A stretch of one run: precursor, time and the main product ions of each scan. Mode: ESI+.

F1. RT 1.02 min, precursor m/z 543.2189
146.060 <20>  188.071 <100>  189.074 <14>  205.097 <32>  206.100 <4>

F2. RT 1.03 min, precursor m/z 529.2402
144.081 <3>  146.060 <21>  188.071 <100>  189.074 <14>  205.097 <29>  206.101 <4>

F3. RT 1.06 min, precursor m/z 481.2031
140.068 <32>  188.073 <3>  259.119 <8>  277.129 <60>  278.132 <11>  301.145 <3>  302.124 <34>  303.127 <7>  319.115 <4>  319.151 <100>  320.154 <21>

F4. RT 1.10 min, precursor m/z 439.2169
110.073 <5>  136.077 <4>  140.070 <8>  177.057 <4>  229.035 <4>  352.191 <6>  365.180 <12>  391.203 <8>  395.193 <3>  409.206 <47>  410.206 <14>  421.212 <3>  422.200 <6>  439.216 <100>

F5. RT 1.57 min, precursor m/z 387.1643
86.097 <13>  121.028 <52>  129.104 <3>  130.086 <12>  141.020 <3>  144.104 <3>  159.113 <4>  161.129 <7>  187.108 <5>  195.068 <4>  201.124 <5>  213.079 <5>  289.089 <6>  387.163 <100>

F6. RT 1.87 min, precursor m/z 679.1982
81.034 <3>  97.028 <4>  109.028 <13>  127.039 <6>  162.055 <100>  163.058 <9>  190.050 <44>  191.054 <5>  204.066 <3>  208.060 <27>  270.076 <5>  316.081 <8>  334.092 <8>  352.103 <3>

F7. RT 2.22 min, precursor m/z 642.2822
85.029 <11>  121.028 <41>  121.065 <10>  127.040 <7>  131.049 <17>  149.060 <39>  163.078 <10>  177.055 <14>  181.050 <16>  181.086 <44>  193.086 <8>  209.081 <100>  210.089 <18>  265.071 <9>

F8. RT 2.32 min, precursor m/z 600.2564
89.107 <5>  109.028 <8>  145.028 <12>  146.060 <58>  147.044 <7>  147.063 <5>  174.055 <20>  177.055 <100>  178.058 <13>  192.066 <10>  204.102 <4>  248.128 <11>  265.154 <65>  266.158 <11>

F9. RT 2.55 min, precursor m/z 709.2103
81.034 <5>  109.029 <16>  117.091 <10>  127.039 <15>  147.044 <6>  162.055 <100>  163.059 <11>  177.055 <8>  190.050 <40>  194.047 <5>  207.065 <14>  208.060 <39>  334.092 <9>  367.269 <9>

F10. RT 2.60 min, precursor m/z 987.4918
121.030 <7>  147.046 <8>  162.057 <11>  167.072 <6>  177.057 <11>  181.052 <6>  190.052 <6>  191.073 <5>  207.065 <10>  209.081 <12>  490.231 <100>  491.235 <29>  520.242 <86>  521.245 <27>

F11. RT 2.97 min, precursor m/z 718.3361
91.054 <3>  119.049 <8>  147.044 <100>  148.047 <9>  162.054 <3>  203.118 <7>  204.102 <36>  205.105 <5>  218.117 <4>  274.191 <6>  292.201 <7>  438.237 <3>  572.297 <6>  718.333 <25>

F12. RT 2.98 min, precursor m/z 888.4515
119.049 <8>  127.039 <6>  146.060 <8>  147.044 <100>  148.047 <10>  162.055 <17>  177.054 <9>  190.050 <6>  204.102 <31>  207.065 <10>  232.071 <10>  455.130 <6>  457.147 <12>  888.447 <20>

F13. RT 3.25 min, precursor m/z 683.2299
109.030 <4>  147.044 <9>  162.055 <7>  177.057 <5>  194.048 <4>  205.020 <4>  205.047 <100>  206.050 <11>  207.068 <5>  232.071 <7>  245.079 <6>  458.153 <8>  459.169 <4>  683.230 <30>

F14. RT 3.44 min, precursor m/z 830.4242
119.049 <8>  147.044 <100>  148.048 <9>  203.118 <12>  204.102 <65>  205.105 <8>  213.127 <72>  214.131 <12>  274.191 <12>  292.201 <20>  438.238 <12>  812.411 <44>  813.415 <27>  814.422 <9>

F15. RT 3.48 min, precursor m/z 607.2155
86.097 <7>  120.082 <1>  131.050 <1>  132.102 <6>  146.062 <3>  147.046 <4>  174.057 <1>  177.055 <7>  207.068 <1>  364.325 <1>  395.109 <5>  410.134 <35>  411.138 <9>  607.214 <100>

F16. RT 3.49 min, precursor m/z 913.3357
106.026 <8>  137.069 <6>  146.060 <7>  147.044 <10>  162.055 <6>  207.065 <5>  242.079 <18>  243.085 <5>  256.094 <8>  287.136 <24>  463.184 <100>  464.187 <26>  895.332 <5>  913.336 <32>

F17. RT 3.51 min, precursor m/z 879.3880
109.028 <6>  145.028 <28>  162.055 <6>  177.055 <100>  178.058 <10>  248.128 <5>  291.065 <7>  323.091 <40>  324.094 <8>  411.192 <8>  439.186 <28>  440.189 <7>  615.231 <12>  616.238 <6>

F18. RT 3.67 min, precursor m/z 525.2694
85.029 <1>  86.097 <1>  109.030 <1>  120.082 <2>  147.046 <4>  162.057 <1>  177.057 <4>  213.131 <4>  232.108 <1>  270.055 <1>  315.054 <3>  315.173 <1>  331.081 <25>  525.268 <100>

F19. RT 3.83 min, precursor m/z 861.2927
127.040 <8>  145.030 <11>  146.062 <8>  147.044 <15>  162.057 <8>  175.037 <100>  176.043 <9>  177.055 <53>  178.060 <9>  205.050 <25>  207.069 <10>  439.143 <9>  453.161 <11>  861.290 <35>

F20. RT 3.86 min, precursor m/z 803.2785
177.055 <4>  359.137 <100>  360.140 <26>  467.132 <29>  468.135 <9>

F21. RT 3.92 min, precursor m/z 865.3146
127.040 <10>  147.046 <12>  167.070 <35>  173.062 <12>  177.055 <31>  181.050 <60>  191.073 <9>  207.066 <16>  225.079 <12>  385.129 <15>  461.167 <17>  463.184 <36>  641.224 <22>  865.315 <100>

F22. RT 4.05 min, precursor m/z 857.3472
98.061 <5>  119.050 <6>  145.029 <16>  147.044 <100>  148.048 <10>  177.055 <55>  178.061 <6>  191.071 <6>  205.048 <20>  283.019 <9>  550.185 <17>  551.190 <6>  681.302 <19>  682.310 <8>

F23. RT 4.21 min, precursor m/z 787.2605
86.097 <4>  91.055 <3>  119.049 <13>  147.044 <100>  148.048 <9>  167.072 <8>  177.057 <7>  181.050 <28>  184.073 <23>  371.120 <10>  385.136 <6>

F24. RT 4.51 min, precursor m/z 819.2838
89.039 <4>  117.034 <9>  145.029 <46>  146.034 <5>  147.046 <6>  167.070 <13>  177.055 <100>  178.061 <11>  181.052 <15>  191.073 <12>  207.068 <6>

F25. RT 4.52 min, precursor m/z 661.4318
136.989 <7>  147.046 <11>  177.055 <7>  181.051 <8>  241.242 <5>  300.138 <6>  307.966 <6>  332.757 <6>  339.896 <6>  632.710 <7>  661.429 <100>

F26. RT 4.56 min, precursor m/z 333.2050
83.086 <3>  86.026 <2>  123.118 <3>  137.061 <6>  167.072 <6>  215.051 <2>  288.104 <5>  303.952 <3>  315.197 <4>  333.209 <100>

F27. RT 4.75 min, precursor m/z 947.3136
105.070 <27>  133.065 <45>  147.044 <43>  161.060 <100>  175.039 <9>  177.057 <13>  189.055 <10>  191.073 <12>  193.089 <21>  205.048 <17>  207.068 <28>  591.198 <10>  783.260 <30>  784.265 <18>

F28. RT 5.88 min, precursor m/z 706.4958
327.077 <12>  383.141 <30>  439.203 <55>  440.207 <12>  495.266 <100>  496.269 <28>  551.328 <59>  552.332 <18>  576.507 <12>  577.511 <7>  607.391 <68>  608.394 <22>  663.454 <46>  664.457 <15>

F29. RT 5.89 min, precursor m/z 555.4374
95.086 <4>  163.112 <8>  181.122 <34>  182.126 <4>  190.123 <8>  208.133 <24>  209.137 <4>  236.128 <100>  237.131 <17>  254.139 <69>  255.142 <11>  366.264 <4>

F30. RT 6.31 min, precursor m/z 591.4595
195.099 <46>  196.102 <5>  235.130 <26>  236.133 <4>  279.231 <4>  335.219 <100>  336.222 <24>  591.460 <88>

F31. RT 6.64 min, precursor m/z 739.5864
81.070 <5>  95.085 <4>  216.138 <11>  234.149 <9>  244.133 <22>  262.143 <11>  272.127 <6>  280.154 <9>  290.138 <15>  306.278 <15>  308.148 <100>  309.152 <22>  326.159 <9>  599.503 <7>

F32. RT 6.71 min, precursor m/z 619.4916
81.070 <4>  95.085 <3>  195.099 <41>  196.103 <4>  235.130 <29>  236.134 <4>  335.219 <100>  336.224 <21>  339.191 <4>  619.491 <88>

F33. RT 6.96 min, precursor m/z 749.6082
81.071 <8>  95.086 <4>  117.092 <3>  134.983 <12>  168.108 <4>  260.240 <6>  353.230 <82>  354.233 <18>  367.214 <6>  619.482 <9>  637.496 <8>  638.491 <3>  709.393 <3>  749.603 <100>

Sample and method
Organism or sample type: Zea mays with Bacillus subtilis
Acquired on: Q-Exactive
Preparation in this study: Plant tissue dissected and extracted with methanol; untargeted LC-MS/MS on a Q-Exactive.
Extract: methanol
Material: corn plant tissue
Treatment: Bacillus subtilis inoculation
Dataset: Corn-Bacillus Interaction V
